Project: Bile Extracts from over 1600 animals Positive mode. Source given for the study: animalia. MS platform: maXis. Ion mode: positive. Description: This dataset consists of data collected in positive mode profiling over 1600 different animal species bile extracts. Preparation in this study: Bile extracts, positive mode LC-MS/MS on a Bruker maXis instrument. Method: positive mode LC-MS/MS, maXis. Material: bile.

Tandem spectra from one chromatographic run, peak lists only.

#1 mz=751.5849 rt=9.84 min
+ [below 5%]: 216.926, 397.310, 467.299, 617.502, 685.404, 686.443 | ++ [5-25%]: 471.338, 685.434 | +++ [25-60%]: 470.328 | ++++ [above 60% of base peak]: 469.328, 751.583

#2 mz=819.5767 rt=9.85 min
++ [5-25%]: 226.949, 469.246, 470.333, 685.432, 686.438, 733.535, 739.585, 751.394, 751.445, 752.511, 753.538, 753.585, 759.558, 817.505, 817.550 | +++ [25-60%]: 469.330, 752.587 | ++++ [above 60% of base peak]: 751.584

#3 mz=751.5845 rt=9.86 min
+ [below 5%]: 167.050, 184.071, 218.923, 301.196, 333.239, 351.248, 397.293, 469.207, 615.484, 615.518, 617.527, 686.472 | ++ [5-25%]: 470.243, 470.325, 471.330, 685.402 | ++++ [above 60% of base peak]: 469.322, 751.582

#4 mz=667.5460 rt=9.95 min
+ [below 5%]: 120.974, 226.916, 265.262, 287.995, 373.213, 602.406, 665.496 | ++ [5-25%]: 158.967, 200.951, 226.952, 233.080, 234.076, 601.397, 601.424 | ++++ [above 60% of base peak]: 667.538

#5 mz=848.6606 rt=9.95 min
+ [below 5%]: 158.963, 186.156, 269.964, 342.860, 710.484 | ++ [5-25%]: 226.948, 712.543, 723.562, 781.566 | ++++ [above 60% of base peak]: 848.653

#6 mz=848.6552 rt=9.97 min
+ [below 5%]: 158.877, 300.045, 439.320, 487.112, 513.119, 526.280, 580.359, 590.991, 709.566, 711.502, 716.525, 721.584, 782.575 | ++ [5-25%]: 216.923, 226.947 | ++++ [above 60% of base peak]: 848.658

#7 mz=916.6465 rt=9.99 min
++ [5-25%]: 158.967, 174.959, 226.953, 228.958, 352.272, 382.975, 694.565, 713.495, 848.535, 850.641, 851.640, 870.630, 913.693, 913.813, 914.701 | +++ [25-60%]: 849.663 | ++++ [above 60% of base peak]: 848.658

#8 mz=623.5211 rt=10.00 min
+ [below 5%]: 158.961, 226.952, 289.932, 331.958, 349.947, 413.975, 455.992, 475.999, 496.004, 541.009, 620.505, 621.868 | ++ [5-25%]: 216.916, 393.975, 477.985, 540.007, 621.912 | ++++ [above 60% of base peak]: 623.517

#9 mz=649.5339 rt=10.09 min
+ [below 5%]: 135.013, 158.963, 226.939, 313.061 | ++ [5-25%]: 647.528 | ++++ [above 60% of base peak]: 649.538

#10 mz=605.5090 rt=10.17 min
+ [below 5%]: 117.092, 164.908, 200.951, 207.100, 233.065, 237.105, 325.195, 327.220, 469.307 | ++++ [above 60% of base peak]: 605.513

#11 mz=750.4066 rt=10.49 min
+ [below 5%]: 184.976, 204.992, 207.037, 216.936, 340.957, 387.100, 469.294, 713.426 | ++ [5-25%]: 226.957, 469.334, 709.172, 709.240, 710.262, 712.374, 750.396 | +++ [25-60%]: 710.381, 711.372 | ++++ [above 60% of base peak]: 709.373

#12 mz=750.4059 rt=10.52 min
+ [below 5%]: 135.006, 156.991, 158.961, 387.203, 709.196, 713.376 | ++ [5-25%]: 226.949, 693.348, 711.227, 712.315, 712.373, 750.396 | +++ [25-60%]: 710.375, 711.381 | ++++ [above 60% of base peak]: 709.375

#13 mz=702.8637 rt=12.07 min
+ [below 5%]: 161.137, 261.959, 280.971, 362.897, 589.317 | ++ [5-25%]: 158.961, 294.942, 298.011, 362.927 | ++++ [above 60% of base peak]: 226.950

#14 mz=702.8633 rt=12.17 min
+ [below 5%]: 184.066, 216.926, 243.946 | ++ [5-25%]: 226.899, 294.936, 362.929 | +++ [25-60%]: 158.965 | ++++ [above 60% of base peak]: 226.951

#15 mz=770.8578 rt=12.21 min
+ [below 5%]: 184.075, 227.954 | ++ [5-25%]: 158.964, 294.941, 362.924, 430.916 | ++++ [above 60% of base peak]: 226.953

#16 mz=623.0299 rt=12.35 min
++ [5-25%]: 206.968, 289.946, 291.940, 331.946, 351.962, 373.972, 391.972, 413.978, 415.963, 455.988, 475.997, 539.919, 541.005 | +++ [25-60%]: 393.969, 477.996, 558.017 | ++++ [above 60% of base peak]: 540.007, 623.031

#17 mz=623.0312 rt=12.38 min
++ [5-25%]: 204.974, 247.932, 274.926, 287.945, 289.938, 331.954, 351.952, 415.976, 455.979, 478.987, 540.999 | +++ [25-60%]: 393.965, 413.974, 475.991, 477.988, 558.017 | ++++ [above 60% of base peak]: 540.007, 623.034

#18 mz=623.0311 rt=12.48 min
++ [5-25%]: 125.991, 291.942, 329.956, 331.952, 351.960, 371.969, 393.970, 395.969, 413.976, 415.977, 455.986, 457.985, 541.012 | +++ [25-60%]: 475.991, 477.990, 558.014 | ++++ [above 60% of base peak]: 540.005, 623.031

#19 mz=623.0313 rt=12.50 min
++ [5-25%]: 269.937, 289.943, 291.939, 292.928, 331.955, 351.956, 353.955, 393.967, 413.974, 415.969, 457.980, 475.995, 541.010 | +++ [25-60%]: 455.987, 477.989, 558.018 | ++++ [above 60% of base peak]: 540.005, 623.032

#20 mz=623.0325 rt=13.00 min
++ [5-25%]: 287.944, 289.941, 291.943, 331.954, 351.960, 353.959, 373.967, 393.971, 413.977, 415.969, 455.986, 475.995, 478.978, 541.008 | +++ [25-60%]: 477.988, 558.015 | ++++ [above 60% of base peak]: 540.006, 623.034

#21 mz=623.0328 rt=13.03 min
++ [5-25%]: 287.950, 289.940, 290.930, 291.936, 329.959, 331.953, 351.963, 393.968, 413.979, 415.971, 455.989, 457.984, 475.995, 541.004 | +++ [25-60%]: 477.989, 558.015 | ++++ [above 60% of base peak]: 540.007, 623.032

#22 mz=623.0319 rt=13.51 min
+ [below 5%]: 457.985 | ++ [5-25%]: 125.991, 269.938, 287.948, 331.954, 351.959, 373.968, 393.971, 413.977, 415.972, 455.984, 475.992, 478.985, 541.009 | +++ [25-60%]: 477.989, 558.018 | ++++ [above 60% of base peak]: 540.006, 623.031

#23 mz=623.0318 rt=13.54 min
++ [5-25%]: 289.945, 291.939, 331.955, 333.947, 351.961, 353.959, 393.970, 413.976, 415.975, 455.984, 457.987, 475.995, 478.981, 541.007 | +++ [25-60%]: 477.992, 558.020 | ++++ [above 60% of base peak]: 540.007, 623.033
